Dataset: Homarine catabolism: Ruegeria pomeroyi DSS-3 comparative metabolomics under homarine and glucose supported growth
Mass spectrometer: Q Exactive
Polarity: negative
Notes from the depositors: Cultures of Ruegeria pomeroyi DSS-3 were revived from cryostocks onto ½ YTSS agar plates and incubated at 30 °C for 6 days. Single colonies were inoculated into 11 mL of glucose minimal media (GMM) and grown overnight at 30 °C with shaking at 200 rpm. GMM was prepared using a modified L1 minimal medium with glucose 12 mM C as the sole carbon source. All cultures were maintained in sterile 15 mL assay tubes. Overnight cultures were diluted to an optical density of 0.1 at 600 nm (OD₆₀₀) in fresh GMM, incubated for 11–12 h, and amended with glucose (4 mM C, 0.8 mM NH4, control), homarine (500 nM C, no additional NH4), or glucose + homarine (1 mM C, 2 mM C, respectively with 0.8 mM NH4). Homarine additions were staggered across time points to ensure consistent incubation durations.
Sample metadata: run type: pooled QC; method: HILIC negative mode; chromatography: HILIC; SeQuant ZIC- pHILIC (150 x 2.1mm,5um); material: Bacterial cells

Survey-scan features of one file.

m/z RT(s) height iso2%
134.894 651 5.3e5 -
208.934 651 4.6e5 -
96.968 651 4.1e5 -
96.976 656 4.1e5 -
75.007 657 3.8e5 -
96.976 659 4.0e5 -
145.061 659 6.7e6 1
127.050 659 5.2e5 -
319.027 660 5.8e5 -
96.976 661 4.2e5 -
351.041 662 7.7e5 -
96.976 664 4.2e5 -
81.045 666 4.5e5 -
96.976 670 4.5e5 -
96.976 672 4.3e5 -
75.007 673 4.0e5 -
75.007 676 4.1e5 -
195.905 676 3.9e5 -
109.039 676 3.8e5 -
194.905 677 2.3e6 -
81.045 677 4.5e5 -
96.976 677 4.4e5 -
95.979 680 7.1e5 -
61.017 682 3.7e5 -
95.979 683 7.2e5 -
83.024 683 5.3e5 -
107.035 684 4.8e5 -
94.979 685 1.3e7 -
75.007 685 5.3e5 -
81.045 685 4.6e5 -
129.038 685 4.9e5 -
76.969 686 1.4e6 -
183.970 686 5.0e5 -
146.045 686 6.5e7 1
128.034 686 8.3e6 -
102.055 686 8.1e6 -
315.081 686 9.5e5 -
168.027 686 7.8e5 -
245.971 686 5.5e5 -
61.995 686 3.2e6 -
96.976 689 4.8e5 -
320.011 692 5.3e5 -
75.007 693 3.9e5 -
109.039 697 4.2e5 -
96.976 699 4.6e5 -
95.979 703 6.6e5 -
81.045 703 4.2e5 -
353.149 711 1.8e6 -
81.045 711 4.1e5 -
416.145 712 4.0e5 -
96.976 713 4.3e5 -
132.029 714 1.1e6 -
107.035 721 4.4e5 -
109.039 722 4.3e5 -
83.024 724 4.3e5 -
172.957 726 2.8e6 -
154.946 726 9.9e5 -
235.953 726 3.7e5 -
81.045 727 4.1e5 -
232.924 729 3.8e5 -
96.976 730 4.1e5 -
121.043 730 3.4e6 -
117.018 730 8.0e5 3
83.024 731 4.3e5 -
96.976 731 4.0e5 -
171.015 735 4.9e5 -
101.023 737 6.6e5 -
145.013 737 1.9e6 1
81.045 741 4.1e5 -
106.040 742 1.8e6 -
101.023 742 3.6e5 -
83.024 743 4.8e5 -
109.039 743 4.3e5 -
81.045 744 3.9e5 -
81.045 746 4.3e5 -
146.045 749 9.3e5 -
134.894 749 8.5e5 -
107.035 749 7.9e5 -
132.056 749 4.7e5 -
83.024 751 4.4e5 -
197.807 754 2.2e6 -
195.810 754 1.7e6 -
134.894 754 1.1e6 -
199.804 754 1.1e6 -
146.045 754 9.6e5 -
416.145 761 4.1e5 -
165.018 761 4.9e5 -
353.149 763 1.6e6 -
133.013 769 3.3e6 1
81.045 770 3.8e5 -
85.998 777 3.7e5 -
81.045 784 3.7e5 -
81.045 788 4.0e5 -
81.045 813 3.7e5 -
138.970 836 3.7e5 -
140.976 838 5.2e6 -
95.983 838 2.9e6 -
138.970 838 3.9e5 -
61.017 839 5.1e5 -
61.017 839 6.3e5 -
118.941 839 5.7e5 -
83.024 840 5.5e5 -
96.908 841 3.8e5 -
109.039 841 4.4e5 -
259.839 842 6.0e5 -
106.040 842 1.5e6 -
107.035 842 5.7e5 -
61.017 842 3.9e5 -
97.010 844 3.8e5 -
212.074 845 2.2e7 1
97.958 845 2.7e6 -
195.926 845 8.3e5 -
61.995 845 4.7e6 -
292.895 845 6.0e5 -
96.959 845 3.3e8 4
79.956 845 1.3e6 -
75.007 845 4.9e5 -
62.996 846 3.4e6 -
214.070 846 1.0e6 -
196.930 846 9.2e5 -
194.927 846 4.8e7 -
196.923 846 4.4e6 -
216.909 846 1.3e6 -
176.916 847 5.0e5 -
106.040 848 1.7e6 -
107.035 848 6.4e5 -
81.045 849 4.3e5 -
96.908 850 1.3e6 -
97.010 850 5.3e5 -
61.016 850 9.8e5 -
97.009 851 1.0e6 -
96.910 851 6.4e5 -
61.017 851 9.5e5 -
196.885 852 4.8e5 -
118.941 853 6.3e5 -
88.987 853 7.8e5 -
61.017 853 4.1e5 -
61.987 854 5.7e6 -
174.937 857 8.0e5 -
191.019 860 9.8e5 1
194.905 862 7.2e5 -
76.969 879 3.9e5 -
96.959 904 1.3e7 -
194.927 904 2.3e6 -
98.955 904 5.5e5 -
172.957 907 5.4e5 -
83.024 907 3.9e5 -
107.035 907 4.2e5 -
83.024 919 4.3e5 -
107.035 926 4.5e5 -
109.039 926 4.1e5 -
83.024 934 3.9e5 -
116.927 945 1.4e6 -
83.024 959 4.3e5 -
109.039 959 3.7e5 -
107.035 992 4.0e5 -
96.959 1023 3.9e5 -
83.024 1026 4.7e5 -
107.035 1026 4.3e5 -
83.024 1031 4.2e5 -
83.024 1039 4.4e5 -
107.035 1076 4.3e5 -
96.959 1150 7.8e5 -
90.970 1175 3.7e5 -
90.970 1203 3.6e5 -
132.056 1212 3.8e5 -
90.970 1241 3.9e5 -
90.970 1270 4.3e5 -
61.017 1279 3.8e5 -
132.056 1286 3.7e5 -
90.970 1314 4.2e5 -
90.970 1318 4.5e5 -
90.970 1355 4.4e5 -
94.992 1367 3.8e5 -
122.035 1379 4.0e5 -
90.970 1384 6.5e5 -
90.970 1387 6.8e5 -
82.029 1389 4.6e5 -
90.970 1391 7.3e5 -
90.970 1392 6.8e5 -
82.029 1393 5.0e5 -
90.970 1394 7.4e5 -
107.024 1395 4.2e5 -
81.045 1397 3.8e5 -
82.029 1399 5.5e5 -
107.024 1399 4.9e5 -
82.029 1401 5.9e5 -
90.970 1401 7.0e5 -
94.992 1402 5.7e5 -
66.008 1403 3.7e5 -
107.024 1403 5.3e5 -
90.970 1404 7.3e5 -
107.024 1405 6.0e5 -
82.029 1406 6.6e5 -
134.035 1406 5.2e5 -
121.040 1407 3.7e5 -
90.970 1409 6.7e5 -
90.970 1409 6.7e5 -
121.040 1410 4.2e5 -
90.970 1411 6.9e5 -
